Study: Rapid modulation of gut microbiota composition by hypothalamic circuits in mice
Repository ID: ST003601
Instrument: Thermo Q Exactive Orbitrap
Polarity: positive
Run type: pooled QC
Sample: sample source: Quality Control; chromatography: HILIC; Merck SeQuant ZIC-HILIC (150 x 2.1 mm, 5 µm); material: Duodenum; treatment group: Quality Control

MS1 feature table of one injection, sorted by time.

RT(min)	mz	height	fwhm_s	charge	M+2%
20.63	122.5470	1.1e5	39	-	-
20.63	186.0073	8.1e4	39	-	-
20.63	251.9900	6.2e4	55	-	-
20.79	155.0926	1.0e5	19	-	-
20.79	81.0423	1.0e5	61	-	-
20.85	137.0458	9.8e5	267	-	-
20.90	110.0600	1.3e5	366	-	-
20.90	83.0400	1.2e5	61	-	-
20.90	122.0600	9.2e4	421	-	-
21.01	134.0634	5.2e4	395	-	-
21.17	83.0579	3.0e5	61	-	-
21.49	172.1331	5.2e4	257	-	-
21.54	141.0481	7.5e4	302	-	-
21.76	111.0893	1.0e5	19	-	-
21.76	174.0847	4.1e4	13	-	-
21.97	168.1230	1.8e5	549	-	-
22.03	151.0964	1.9e5	575	-	-
22.03	114.0344	4.7e4	39	-	-
22.08	144.9821	1.2e6	45	-	-
22.08	130.1590	1.1e6	58	-	-
22.08	141.1134	5.2e5	87	-	-
22.08	104.0706	5.1e5	55	-	-
22.08	102.0913	3.5e5	270	-	-
22.08	173.0784	2.3e5	610	-	-
22.08	69.0448	1.8e5	566	-	-
22.08	83.0811	1.1e5	42	-	-
22.08	178.1225	6.1e4	585	-	-
22.08	89.0791	5.4e4	495	-	-
22.08	111.0917	3.9e4	309	-	-
22.24	226.9360	5.3e4	334	-	-
22.35	83.0401	1.2e5	84	-	-
22.40	174.1349	1.1e5	23	-	-
22.45	144.9821	1.2e6	23	-	-
22.45	130.1590	1.1e6	23	-	-
22.45	79.9898	5.3e5	199	-	-
22.45	61.0399	3.6e5	244	-	-
22.45	114.0624	1.3e5	157	-	-
22.45	138.9953	8.4e4	504	-	-
22.45	300.2893	6.2e4	633	-	-
22.45	267.9624	4.2e4	425	-	-
